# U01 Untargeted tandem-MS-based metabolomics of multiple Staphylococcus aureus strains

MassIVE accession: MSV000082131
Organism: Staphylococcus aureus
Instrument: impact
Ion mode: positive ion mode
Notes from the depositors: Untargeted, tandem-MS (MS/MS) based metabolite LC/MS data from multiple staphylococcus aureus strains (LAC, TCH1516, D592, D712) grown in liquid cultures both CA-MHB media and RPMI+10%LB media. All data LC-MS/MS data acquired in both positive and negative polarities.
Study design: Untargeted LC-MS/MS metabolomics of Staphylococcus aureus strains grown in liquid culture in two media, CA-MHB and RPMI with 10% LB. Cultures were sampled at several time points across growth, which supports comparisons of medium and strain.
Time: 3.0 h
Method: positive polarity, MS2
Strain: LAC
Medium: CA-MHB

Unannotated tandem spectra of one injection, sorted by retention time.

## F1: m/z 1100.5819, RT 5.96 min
peaks = {
    337.223: 11,
    344.180: 11,
    365.217: 13,
    577.296: 6,
    609.340: 10,
    719.339: 5,
    839.422: 6,
    1083.552: 100,
    1084.553: 64,
    1085.562: 18
}

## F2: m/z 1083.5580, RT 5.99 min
peaks = {
    245.108: 17,
    344.184: 39,
    345.181: 15,
    365.214: 30,
    366.216: 14,
    559.291: 14,
    577.298: 17,
    609.345: 19,
    1055.550: 17,
    1083.550: 100
}

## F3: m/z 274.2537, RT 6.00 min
peaks = {
    88.067: 3,
    102.083: 2,
    106.076: 5,
    195.123: 1,
    212.222: 3,
    230.229: 3,
    256.244: 18,
    257.244: 3,
    274.253: 100
}

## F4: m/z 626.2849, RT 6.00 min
peaks = {
    116.059: 22,
    183.132: 80,
    206.036: 20,
    211.129: 38,
    229.133: 20,
    273.115: 88,
    274.112: 23,
    301.101: 63,
    622.974: 100,
    623.995: 36
}

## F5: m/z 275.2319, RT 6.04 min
peaks = {
    88.049: 12,
    88.067: 23,
    102.096: 17,
    106.078: 28,
    230.231: 17,
    230.258: 14,
    255.222: 15,
    256.176: 16,
    256.212: 17,
    256.248: 100
}

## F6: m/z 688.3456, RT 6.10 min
peaks = {
    183.147: 58,
    211.142: 58,
    250.060: 16,
    268.070: 36,
    326.208: 21,
    335.149: 100,
    336.154: 24,
    363.144: 53,
    364.148: 12,
    460.198: 10
}

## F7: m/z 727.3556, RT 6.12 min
peaks = {
    116.075: 20,
    183.149: 44,
    211.147: 35,
    307.087: 21,
    312.132: 24,
    326.212: 34,
    374.160: 100,
    375.165: 33,
    402.158: 69,
    437.196: 47
}

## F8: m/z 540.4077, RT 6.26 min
peaks = {
    157.117: 4,
    281.291: 7,
    282.277: 100,
    283.280: 19,
    284.283: 4,
    299.305: 17
}

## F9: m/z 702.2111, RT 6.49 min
peaks = {
    223.063: 41,
    281.050: 19,
    285.008: 21,
    299.061: 43,
    341.016: 16,
    355.068: 100,
    356.068: 30,
    359.027: 34,
    371.100: 22,
    429.087: 27
}

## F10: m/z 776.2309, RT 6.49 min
peaks = {
    223.063: 32,
    281.051: 24,
    285.007: 21,
    299.059: 34,
    355.069: 100,
    356.069: 27,
    357.069: 16,
    359.028: 35,
    371.103: 28,
    429.086: 21
}

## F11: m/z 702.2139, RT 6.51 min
peaks = {
    223.063: 37,
    225.042: 19,
    285.009: 28,
    299.061: 45,
    341.016: 27,
    355.070: 100,
    356.071: 34,
    357.067: 17,
    359.028: 31,
    371.100: 20
}

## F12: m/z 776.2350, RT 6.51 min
peaks = {
    223.063: 25,
    285.008: 34,
    297.080: 17,
    299.061: 53,
    355.069: 100,
    356.068: 29,
    357.064: 18,
    359.026: 21,
    371.100: 42,
    429.090: 25
}

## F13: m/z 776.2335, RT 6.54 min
peaks = {
    223.064: 20,
    281.048: 17,
    285.008: 15,
    299.060: 47,
    355.069: 100,
    356.068: 19,
    357.066: 15,
    359.030: 28,
    371.101: 31,
    429.085: 18
}

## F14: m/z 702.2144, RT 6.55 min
peaks = {
    223.061: 42,
    285.005: 34,
    297.085: 18,
    299.060: 34,
    341.016: 30,
    355.067: 100,
    356.067: 21,
    359.026: 37,
    371.101: 19,
    429.090: 27
}

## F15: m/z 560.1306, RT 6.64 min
peaks = {
    224.072: 28,
    226.042: 29,
    287.005: 50,
    288.005: 24,
    299.056: 31,
    356.066: 25,
    357.066: 28,
    358.066: 38,
    359.080: 24,
    560.131: 100
}

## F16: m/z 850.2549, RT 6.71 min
peaks = {
    223.063: 13,
    281.053: 15,
    285.013: 16,
    341.017: 15,
    355.069: 100,
    356.067: 32,
    357.069: 25,
    359.026: 28,
    371.098: 25,
    429.086: 21
}

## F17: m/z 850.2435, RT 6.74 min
peaks = {
    297.085: 15,
    299.060: 21,
    300.060: 14,
    355.068: 100,
    356.066: 31,
    357.072: 18,
    359.027: 38,
    360.028: 15,
    371.099: 48,
    372.105: 17
}

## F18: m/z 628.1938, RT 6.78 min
peaks = {
    223.062: 45,
    225.042: 26,
    281.049: 19,
    285.007: 32,
    299.061: 35,
    355.069: 100,
    356.069: 35,
    357.069: 20,
    359.026: 19,
    371.100: 18
}

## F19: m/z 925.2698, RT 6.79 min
peaks = {
    223.063: 21,
    297.082: 12,
    299.059: 24,
    341.014: 21,
    355.069: 100,
    356.071: 35,
    357.066: 13,
    359.029: 25,
    371.100: 41,
    429.088: 37
}

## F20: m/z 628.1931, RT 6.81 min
peaks = {
    223.061: 49,
    225.042: 34,
    266.997: 21,
    281.052: 19,
    285.007: 36,
    299.060: 45,
    355.068: 100,
    356.068: 25,
    359.028: 23,
    371.100: 21
}

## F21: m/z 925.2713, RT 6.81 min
peaks = {
    223.061: 21,
    299.060: 38,
    355.070: 100,
    356.069: 36,
    357.068: 24,
    359.027: 25,
    371.099: 49,
    372.101: 26,
    429.086: 44,
    430.089: 17
}

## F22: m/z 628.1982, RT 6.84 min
peaks = {
    223.063: 45,
    225.040: 16,
    266.999: 21,
    281.050: 19,
    285.008: 28,
    299.062: 50,
    355.067: 100,
    356.069: 28,
    359.023: 25,
    371.099: 15
}

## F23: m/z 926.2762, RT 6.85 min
peaks = {
    223.065: 17,
    299.059: 19,
    341.018: 15,
    355.069: 100,
    356.067: 43,
    359.031: 36,
    371.098: 46,
    372.100: 22,
    429.091: 35,
    445.125: 17
}

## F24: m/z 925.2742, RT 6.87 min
peaks = {
    223.061: 30,
    281.049: 24,
    299.060: 30,
    355.071: 100,
    356.068: 38,
    359.024: 28,
    371.103: 43,
    372.097: 25,
    429.090: 20,
    430.087: 28
}

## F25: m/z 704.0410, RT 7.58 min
peaks = {
    287.958: 7,
    344.879: 6,
    409.983: 7,
    479.256: 9,
    602.040: 8,
    622.021: 7,
    629.032: 7,
    643.606: 6,
    644.009: 100,
    645.014: 12
}

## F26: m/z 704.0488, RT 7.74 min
peaks = {
    306.919: 8,
    406.854: 7,
    501.035: 7,
    501.943: 8,
    582.055: 6,
    602.020: 6,
    644.010: 100,
    645.016: 26,
    647.047: 6,
    683.959: 6
}

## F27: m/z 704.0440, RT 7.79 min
peaks = {
    382.211: 5,
    400.934: 6,
    451.004: 6,
    500.219: 5,
    602.030: 10,
    644.013: 100,
    645.021: 21,
    646.018: 7,
    659.967: 6
}

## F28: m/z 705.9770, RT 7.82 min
peaks = {
    162.013: 5,
    226.153: 4,
    244.015: 4,
    462.778: 5,
    602.008: 5,
    602.032: 6,
    622.044: 5,
    644.012: 100,
    645.017: 21,
    705.979: 16
}

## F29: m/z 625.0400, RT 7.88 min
peaks = {
    477.990: 5,
    540.006: 11,
    558.016: 5,
    622.029: 100,
    623.032: 29
}

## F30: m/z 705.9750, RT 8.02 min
peaks = {
    164.918: 7,
    292.820: 7,
    582.019: 7,
    602.025: 16,
    622.066: 9,
    634.542: 7,
    644.006: 100,
    645.009: 12,
    685.973: 7,
    705.969: 20
}
